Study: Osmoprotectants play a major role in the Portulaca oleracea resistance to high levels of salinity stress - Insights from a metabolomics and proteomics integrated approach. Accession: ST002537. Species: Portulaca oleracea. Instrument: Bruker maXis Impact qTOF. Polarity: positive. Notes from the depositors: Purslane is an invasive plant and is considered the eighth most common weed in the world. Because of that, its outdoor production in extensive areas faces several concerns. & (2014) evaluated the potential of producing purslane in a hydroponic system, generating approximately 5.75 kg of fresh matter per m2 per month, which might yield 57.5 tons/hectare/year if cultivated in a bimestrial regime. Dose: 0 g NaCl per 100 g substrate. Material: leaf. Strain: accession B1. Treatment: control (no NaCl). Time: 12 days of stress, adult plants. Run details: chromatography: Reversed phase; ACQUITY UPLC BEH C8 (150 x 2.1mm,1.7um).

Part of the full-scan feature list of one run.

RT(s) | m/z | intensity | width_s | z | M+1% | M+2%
322 | 802.642 | 3.1e3 | 7 | 1 | 51 | -
326 | 381.298 | 2.4e3 | 42 | - | - | -
328 | 547.401 | 9.5e3 | 841 | - | - | -
328 | 305.139 | 7.9e3 | 878 | - | - | -
328 | 569.382 | 6.9e3 | 75 | 1 | 42 | -
329 | 397.384 | 2.4e4 | 9 | 1 | 34 | 7
329 | 437.376 | 3.0e3 | 6 | - | - | -
331 | 636.557 | 6.4e3 | 10 | 1 | 56 | -
333 | 657.486 | 6.9e3 | 9 | 1 | 41 | 20
333 | 641.512 | 6.0e3 | 10 | 1 | 51 | -
334 | 413.379 | 3.3e3 | 11 | 1 | 35 | -
337 | 471.796 | 2.4e3 | 2 | - | - | -
339 | 858.703 | 2.4e3 | 11 | - | - | -
341 | 880.686 | 4.2e3 | 10 | 1 | 55 | 24
347 | 657.486 | 4.8e3 | 11 | - | - | -
349 | 933.502 | 2.4e3 | 12 | - | - | -
349 | 636.557 | 3.9e3 | 10 | - | - | -
349 | 637.560 | 2.8e3 | 9 | 1 | 30 | -
349 | 908.526 | 2.3e3 | 12 | 1 | 81 | -
350 | 641.513 | 3.6e3 | 10 | - | - | -
350 | 983.515 | 2.2e3 | 10 | - | - | -
351 | 931.500 | 4.8e3 | 12 | 1 | 90 | -
351 | 915.525 | 1.7e4 | 11 | 1 | 85 | 49
351 | 907.524 | 2.2e3 | 10 | - | - | -
352 | 893.543 | 1.9e5 | 10 | 1 | 63 | 31
352 | 892.536 | 7.4e4 | 10 | - | - | -
352 | 960.523 | 4.8e3 | 11 | 1 | 71 | 48
352 | 937.532 | 3.0e3 | 10 | 1 | 71 | 42
353 | 897.549 | 6.1e3 | 10 | - | - | -
358 | 489.807 | 2.3e3 | 4 | - | - | -
360 | 329.172 | 2.3e3 | 46 | - | - | -
363 | 607.470 | 3.1e3 | 8 | - | - | -
363 | 591.497 | 2.3e3 | 12 | - | - | -
370 | 850.676 | 3.2e3 | 10 | - | - | -
372 | 451.358 | 4.5e3 | 11 | 1 | 47 | 17
374 | 313.274 | 2.4e3 | 23 | 1 | 31 | -
375 | 633.487 | 9.3e3 | 11 | 1 | 43 | 20
375 | 617.513 | 7.4e3 | 11 | 1 | 43 | -
375 | 612.557 | 5.7e3 | 11 | 1 | 45 | 17
375 | 910.675 | 2.1e3 | 11 | - | - | -
377 | 894.702 | 7.8e3 | 11 | 1 | 54 | -
378 | 872.720 | 5.9e3 | 11 | 1 | 57 | 23
382 | 489.807 | 5.9e3 | 2 | - | - | -
382 | 471.797 | 4.0e3 | 2 | - | - | -
384 | 601.475 | 5.9e3 | 10 | 1 | 50 | 24
384 | 580.546 | 4.3e3 | 11 | 1 | 44 | -
384 | 585.501 | 3.7e3 | 10 | 1 | 52 | -
387 | 791.625 | 2.3e3 | 13 | - | - | -
390 | 784.661 | 1.0e4 | 12 | 1 | 63 | 21
390 | 429.374 | 2.2e3 | 10 | - | - | -
390 | 767.634 | 2.1e3 | 7 | 1 | 49 | -
390 | 749.623 | 7.6e3 | 11 | 1 | 57 | 23
390 | 748.615 | 3.7e3 | 5 | - | - | -
390 | 804.583 | 3.6e3 | 13 | - | - | -
391 | 789.616 | 8.8e3 | 13 | 1 | 61 | -
391 | 805.590 | 1.9e4 | 12 | 1 | 55 | 26
391 | 788.609 | 4.7e3 | 13 | - | - | -
393 | 284.958 | 2.3e3 | 13 | - | - | -
397 | 659.502 | 5.1e3 | 17 | 1 | 41 | -
398 | 638.573 | 4.0e3 | 21 | - | - | -
399 | 643.529 | 3.6e3 | 16 | 1 | 59 | -
401 | 523.486 | 4.2e3 | 11 | 1 | 45 | -
401 | 483.493 | 3.9e3 | 11 | 1 | 37 | -
401 | 539.460 | 4.8e3 | 10 | 1 | 51 | -
405 | 892.535 | 2.2e3 | 10 | - | - | -
405 | 427.394 | 9.2e3 | 11 | 1 | 41 | -
405 | 894.543 | 2.2e3 | 6 | 1 | 50 | -
412 | 485.304 | 3.3e3 | 129 | - | - | -
418 | 489.807 | 2.4e3 | 3 | - | - | -
418 | 471.797 | 2.2e3 | 3 | - | - | -
424 | 586.360 | 3.1e3 | 226 | - | - | -
425 | 585.357 | 7.6e3 | 376 | - | - | -
430 | 429.241 | 5.8e3 | 215 | - | - | -
434 | 301.141 | 2.4e3 | 78 | - | - | -
449 | 414.271 | 2.9e3 | 282 | - | - | -
453 | 419.387 | 5.5e3 | 12 | - | - | -
453 | 397.405 | 2.4e3 | 11 | - | - | -
454 | 414.431 | 3.0e3 | 12 | - | - | -
455 | 337.384 | 3.9e3 | 11 | - | - | -
455 | 420.391 | 2.2e3 | 9 | - | - | -
461 | 661.518 | 2.6e3 | 13 | 1 | 52 | 37
462 | 645.543 | 2.1e3 | 13 | 1 | 59 | -
498 | 294.939 | 3.6e3 | 231 | - | - | -
499 | 870.697 | 3.0e3 | 19 | - | - | -
504 | 798.641 | 3.2e3 | 38 | - | - | -
505 | 819.570 | 3.9e3 | 39 | - | - | -
507 | 820.574 | 2.8e3 | 21 | - | - | -
510 | 799.644 | 2.2e3 | 31 | - | - | -
513 | 433.403 | 2.2e3 | 13 | 1 | 38 | -
517 | 805.584 | 2.8e3 | 56 | 1 | 64 | -
524 | 471.797 | 3.0e3 | 2 | - | - | -
524 | 489.806 | 2.8e3 | 3 | - | - | -
544 | 568.583 | 2.8e3 | 13 | - | - | -
544 | 609.526 | 2.2e3 | 12 | - | - | -
545 | 586.593 | 4.8e3 | 13 | - | - | -
545 | 748.613 | 4.6e3 | 39 | - | - | -
545 | 591.548 | 5.5e3 | 13 | - | - | -
546 | 607.522 | 1.0e4 | 13 | 1 | 40 | -
546 | 551.556 | 4.0e3 | 14 | 1 | 48 | 15
546 | 592.552 | 3.7e3 | 12 | 1 | 22 | -
547 | 587.596 | 2.3e3 | 13 | - | - | -
548 | 788.604 | 5.0e3 | 41 | 1 | 37 | -
550 | 747.609 | 7.2e3 | 34 | - | - | -
550 | 787.601 | 7.6e3 | 42 | - | - | -
554 | 489.807 | 2.4e3 | 5 | - | - | -
557 | 803.576 | 1.0e4 | 44 | 1 | 64 | -
557 | 782.646 | 1.2e4 | 23 | 1 | 61 | -
562 | 873.716 | 2.2e3 | 19 | - | - | -
565 | 872.712 | 3.7e3 | 22 | - | - | -
565 | 784.654 | 3.3e3 | 19 | - | - | -
571 | 365.416 | 8.2e3 | 11 | 1 | 30 | -
571 | 442.464 | 1.1e4 | 12 | 1 | 34 | 11
571 | 425.437 | 6.4e3 | 10 | 1 | 34 | -
572 | 447.419 | 1.0e4 | 13 | - | - | -
573 | 463.392 | 2.6e3 | 12 | - | - | -
573 | 448.422 | 3.1e3 | 14 | - | - | -
575 | 517.440 | 3.2e3 | 14 | 1 | 43 | -
576 | 501.466 | 3.9e3 | 13 | - | - | -
578 | 698.595 | 2.7e3 | 75 | - | - | -
578 | 648.609 | 2.2e3 | 12 | - | - | -
582 | 397.384 | 4.8e3 | 60 | - | - | -
582 | 887.562 | 2.2e3 | 15 | - | - | -
583 | 885.555 | 8.0e3 | 16 | 1 | 68 | -
584 | 692.636 | 5.5e3 | 65 | 1 | 68 | 22
585 | 489.807 | 5.8e3 | 2 | - | - | -
585 | 379.014 | 3.4e3 | 2 | - | - | -
585 | 471.797 | 4.8e3 | 2 | - | - | -
589 | 697.591 | 5.1e3 | 71 | - | - | -
590 | 713.565 | 9.6e3 | 84 | - | - | -
594 | 714.569 | 5.3e3 | 77 | - | - | -
605 | 715.570 | 2.3e3 | 55 | - | - | -
608 | 294.939 | 3.4e3 | 121 | - | - | -
628 | 803.576 | 2.5e3 | 15 | - | - | -
658 | 837.660 | 3.6e3 | 14 | 1 | 64 | -
658 | 832.705 | 2.2e3 | 14 | 1 | 68 | -
659 | 853.633 | 3.0e3 | 16 | - | - | -
660 | 489.807 | 6.3e3 | 2 | - | - | -
660 | 471.796 | 4.2e3 | 2 | - | - | -
666 | 900.744 | 2.2e3 | 28 | - | - | -
667 | 489.808 | 4.4e3 | 2 | - | - | -
667 | 471.797 | 3.6e3 | 2 | - | - | -
695 | 546.474 | 2.5e3 | 16 | - | - | -
697 | 545.471 | 5.5e3 | 15 | - | - | -
697 | 529.497 | 5.1e3 | 14 | 1 | 45 | 15
707 | 470.495 | 3.0e3 | 14 | - | - | -
714 | 471.797 | 4.7e3 | 2 | - | - | -
714 | 489.808 | 3.1e3 | 2 | - | - | -
722 | 870.568 | 3.2e3 | 13 | - | - | -
724 | 910.535 | 2.5e3 | 14 | - | - | -
725 | 875.588 | 2.5e3 | 17 | - | - | -
725 | 871.577 | 2.8e5 | 15 | 1 | 61 | 18
726 | 909.532 | 3.2e3 | 17 | - | - | -
727 | 893.558 | 4.2e3 | 15 | 1 | 70 | 31
732 | 787.582 | 2.8e3 | 16 | 1 | 61 | -
750 | 892.732 | 2.8e3 | 14 | - | - | -
752 | 890.725 | 1.1e4 | 14 | 1 | 62 | -
752 | 911.655 | 7.0e3 | 14 | 1 | 65 | -
752 | 895.681 | 4.1e3 | 14 | - | - | -
753 | 865.638 | 2.7e3 | 14 | 1 | 51 | -
754 | 896.684 | 2.8e3 | 13 | - | - | -
754 | 864.634 | 4.3e3 | 13 | - | - | -
757 | 536.439 | 5.1e3 | 17 | 1 | 49 | -
760 | 471.796 | 9.1e3 | 2 | 1 | 17 | -
760 | 489.807 | 9.1e3 | 2 | 1 | 20 | -
760 | 531.853 | 4.5e3 | 2 | - | - | -
760 | 379.014 | 4.1e3 | 2 | - | - | -
760 | 453.786 | 3.7e3 | 3 | - | - | -
760 | 350.983 | 3.1e3 | 2 | - | - | -
760 | 428.799 | 2.9e3 | 2 | - | - | -
760 | 322.952 | 2.8e3 | 2 | - | - | -
760 | 513.843 | 2.8e3 | 2 | - | - | -
760 | 336.967 | 2.7e3 | 2 | - | - | -
760 | 499.900 | 2.4e3 | 2 | - | - | -
781 | 769.670 | 5.8e3 | 14 | - | - | -
781 | 773.621 | 5.6e3 | 13 | 1 | 59 | -
782 | 750.632 | 4.1e3 | 13 | - | - | -
782 | 751.636 | 3.5e3 | 12 | 1 | 39 | -
782 | 789.596 | 1.6e4 | 14 | 1 | 55 | 26
782 | 788.589 | 4.8e3 | 13 | - | - | -
783 | 768.667 | 1.1e4 | 12 | 1 | 52 | 18
783 | 772.614 | 3.3e3 | 13 | - | - | -
787 | 701.566 | 2.2e3 | 49 | - | - | -
796 | 980.809 | 2.8e3 | 28 | - | - | -
803 | 992.845 | 2.3e3 | 63 | 1 | 81 | -
818 | 897.697 | 6.2e3 | 12 | 1 | 73 | 27
819 | 892.741 | 2.1e4 | 12 | 1 | 60 | 24
819 | 913.670 | 1.2e4 | 12 | 1 | 64 | 28
821 | 573.502 | 5.5e3 | 13 | 1 | 44 | -
821 | 557.528 | 4.2e3 | 15 | - | - | -
821 | 698.588 | 3.8e3 | 13 | 1 | 65 | -
823 | 719.518 | 2.7e3 | 13 | - | - | -
840 | 813.659 | 2.2e3 | 14 | - | - | -
840 | 498.526 | 2.7e3 | 14 | 1 | 46 | -
842 | 812.657 | 3.9e3 | 9 | - | - | -
846 | 548.404 | 3.7e3 | 379 | - | - | -
864 | 444.377 | 2.2e3 | 31 | - | - | -
867 | 1009.845 | 2.5e3 | 29 | - | - | -
868 | 538.447 | 3.4e3 | 36 | - | - | -
869 | 536.440 | 2.8e4 | 37 | 1 | 44 | -
869 | 471.796 | 2.7e3 | 2 | - | - | -
